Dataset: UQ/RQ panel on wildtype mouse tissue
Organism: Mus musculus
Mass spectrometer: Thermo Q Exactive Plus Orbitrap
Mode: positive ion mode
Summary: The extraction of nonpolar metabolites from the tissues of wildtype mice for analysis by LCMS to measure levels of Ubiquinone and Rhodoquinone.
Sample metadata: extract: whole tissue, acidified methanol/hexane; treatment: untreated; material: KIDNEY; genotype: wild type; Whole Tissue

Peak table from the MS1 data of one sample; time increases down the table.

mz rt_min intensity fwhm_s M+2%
876.563 10.07 4.8e4 29 -
906.604 10.07 4.8e4 5 -
854.423 10.07 2.0e4 1 -
949.517 10.07 1.8e4 2 -
820.634 10.08 6.0e4 2 -
891.451 10.08 2.3e4 2 -
897.482 10.08 2.0e4 5 -
890.466 10.08 3.0e4 14 -
907.494 10.08 1.9e4 2 -
778.471 10.09 5.4e4 4 -
883.550 10.09 3.3e4 1 -
825.465 10.09 1.8e4 2 -
710.512 10.09 3.0e4 19 -
865.452 10.09 2.3e4 6 -
880.422 10.10 3.0e4 3 -
797.594 10.10 2.3e4 2 -
848.452 10.11 3.6e4 2 -
846.447 10.11 3.1e4 9 -
822.606 10.11 2.0e4 4 -
706.576 10.11 1.8e4 5 -
844.465 10.12 2.6e4 1 -
877.567 10.12 2.6e4 4 -
789.651 10.12 2.0e4 7 -
907.617 10.12 1.9e4 6 -
854.402 10.12 3.2e4 4 -
902.597 10.12 2.5e4 2 -
778.578 10.12 4.6e4 6 -
747.609 10.12 2.6e4 3 -
865.454 10.12 2.5e4 7 -
860.544 10.12 2.4e4 4 -
847.464 10.12 2.4e4 15 -
797.581 10.13 2.3e4 2 -
841.437 10.13 2.0e4 1 -
892.487 10.13 1.8e4 12 -
896.477 10.13 1.9e4 2 -
874.492 10.13 3.0e4 8 -
882.460 10.13 1.9e4 7 -
821.449 10.13 1.8e4 9 -
848.461 10.14 3.8e4 19 -
804.550 10.14 3.4e4 2 -
854.428 10.14 2.7e4 2 -
844.476 10.14 2.8e4 4 -
941.485 10.14 2.6e4 6 56
858.535 10.14 2.3e4 2 -
906.629 10.15 5.4e4 20 -
880.451 10.15 2.2e4 5 -
880.429 10.15 2.4e4 2 -
790.417 10.16 5.1e4 3 -
929.782 10.16 2.4e4 11 -
902.572 10.16 2.3e4 2 -
816.700 10.16 2.6e4 71 -
795.609 10.16 3.7e4 5 -
854.399 10.16 2.3e4 2 -
881.499 10.16 2.1e4 3 -
886.543 10.16 2.1e4 1 -
747.610 10.17 3.0e4 2 -
849.475 10.17 2.3e4 13 -
885.546 10.17 2.4e4 1 -
854.428 10.17 2.2e4 7 -
791.427 10.18 3.0e4 12 -
790.237 10.18 3.3e4 29 -
885.569 10.18 2.6e4 3 -
902.598 10.18 2.5e4 1 -
912.585 10.18 2.9e4 7 -
789.650 10.19 2.3e4 2 -
631.558 10.19 2.0e4 14 -
801.683 10.20 2.9e4 53 -
841.446 10.20 2.3e4 5 -
877.557 10.20 2.3e4 2 -
858.524 10.20 3.2e4 4 -
706.572 10.20 2.1e4 2 -
885.572 10.20 3.0e4 2 -
803.469 10.20 2.9e4 3 -
806.447 10.20 2.8e4 8 -
901.584 10.21 2.9e4 1 -
844.477 10.21 2.2e4 4 -
942.486 10.21 1.8e4 7 -
692.522 10.21 1.8e4 12 -
765.412 10.21 2.3e4 2 -
788.666 10.22 7.0e4 14 -
747.607 10.22 3.5e4 3 -
716.528 10.22 2.5e4 8 -
718.544 10.22 2.3e4 12 -
748.422 10.22 2.3e4 4 -
781.567 10.22 3.0e4 2 -
902.572 10.22 2.6e4 3 -
886.556 10.22 2.0e4 5 -
822.621 10.23 2.1e4 2 -
804.550 10.23 3.2e4 3 -
912.568 10.23 2.5e4 1 -
796.596 10.23 5.7e4 19 -
830.428 10.23 2.5e4 24 -
902.598 10.23 2.4e4 1 -
740.744 10.23 3.4e4 37 -
841.449 10.24 1.8e4 9 -
901.575 10.24 2.6e4 7 -
902.574 10.24 2.4e4 1 -
874.496 10.24 2.7e4 3 -
885.568 10.25 2.7e4 2 -
896.480 10.25 1.8e4 11 -
912.565 10.25 2.3e4 1 -
840.428 10.26 3.5e4 19 -
858.526 10.26 2.8e4 3 -
860.532 10.26 2.6e4 15 -
748.422 10.26 2.5e4 1 -
803.466 10.26 2.4e4 1 -
608.512 10.26 2.1e4 5 -
764.409 10.26 4.3e4 1 -
740.249 10.27 4.9e4 33 -
941.494 10.27 1.9e4 1 -
910.549 10.27 3.2e4 23 -
779.580 10.27 2.4e4 13 -
817.577 10.28 3.3e4 15 -
901.561 10.28 2.1e4 2 -
880.450 10.28 1.8e4 2 -
902.594 10.28 3.3e4 8 -
884.549 10.28 2.8e4 15 -
779.595 10.28 2.7e4 1 -
789.649 10.28 2.3e4 5 -
858.520 10.28 2.1e4 1 -
881.508 10.28 2.0e4 3 -
882.492 10.28 1.8e4 2 -
840.581 10.29 2.8e4 3 -
706.584 10.29 2.8e4 7 -
795.600 10.29 4.7e4 14 -
900.560 10.29 4.1e4 2 -
805.565 10.29 2.3e4 2 -
912.566 10.29 2.0e4 2 -
900.577 10.30 3.6e4 1 -
858.529 10.30 2.5e4 1 -
849.463 10.30 2.0e4 2 -
941.481 10.30 1.8e4 2 -
740.799 10.31 4.0e4 39 -
885.559 10.31 2.7e4 2 -
805.548 10.31 2.5e4 3 -
721.581 10.31 2.0e4 17 -
779.576 10.32 2.4e4 3 -
740.305 10.32 4.4e4 22 -
884.537 10.32 3.1e4 5 -
802.448 10.32 3.4e4 2 -
741.252 10.32 2.0e4 2 -
846.465 10.32 1.9e4 7 -
900.559 10.32 3.4e4 1 -
806.448 10.32 3.0e4 3 -
817.575 10.33 3.7e4 36 -
691.511 10.33 2.6e4 30 -
822.453 10.33 2.1e4 18 -
941.489 10.33 2.0e4 5 -
804.495 10.34 3.5e4 2 -
803.477 10.34 2.2e4 8 -
901.577 10.34 2.1e4 1 -
867.471 10.34 2.3e4 9 -
825.478 10.34 1.9e4 16 -
864.451 10.35 1.9e4 2 -
874.494 10.35 2.5e4 7 -
851.493 10.35 1.8e4 8 -
942.484 10.35 1.8e4 18 -
805.544 10.35 3.0e4 4 -
779.596 10.35 2.6e4 3 -
881.508 10.35 2.0e4 2 -
902.573 10.36 2.4e4 1 -
840.578 10.36 2.9e4 26 -
912.568 10.36 1.9e4 3 -
831.565 10.36 1.8e4 5 -
796.591 10.36 5.2e4 2 -
885.546 10.36 2.7e4 3 -
608.512 10.36 2.6e4 7 -
907.616 10.37 1.8e4 2 -
877.556 10.37 2.0e4 9 -
797.582 10.37 2.4e4 1 -
748.423 10.38 3.7e4 2 -
822.443 10.38 2.3e4 2 -
822.612 10.38 2.1e4 22 -
882.498 10.38 2.0e4 2 -
804.494 10.38 4.6e4 9 -
821.459 10.38 1.8e4 1 -
804.549 10.39 3.2e4 4 -
803.462 10.39 2.7e4 1 -
805.563 10.39 2.3e4 1 -
690.505 10.39 5.7e4 40 -
747.591 10.40 3.9e4 2 -
864.452 10.40 2.2e4 2 -
839.559 10.40 3.1e4 27 -
840.445 10.40 3.6e4 1 46
900.584 10.40 3.8e4 1 -
885.564 10.40 2.8e4 3 -
858.520 10.41 3.4e4 8 -
803.476 10.41 2.6e4 3 -
822.458 10.41 2.3e4 4 -
890.468 10.41 1.8e4 2 -
816.567 10.41 7.0e4 53 -
840.430 10.41 3.4e4 2 -
755.574 10.41 2.0e4 22 -
825.476 10.41 1.9e4 7 -
846.451 10.41 1.9e4 1 -
706.583 10.42 2.9e4 6 -
730.570 10.42 2.6e4 9 -
902.592 10.42 3.0e4 3 -
844.476 10.42 2.6e4 6 -
856.435 10.42 2.3e4 4 -
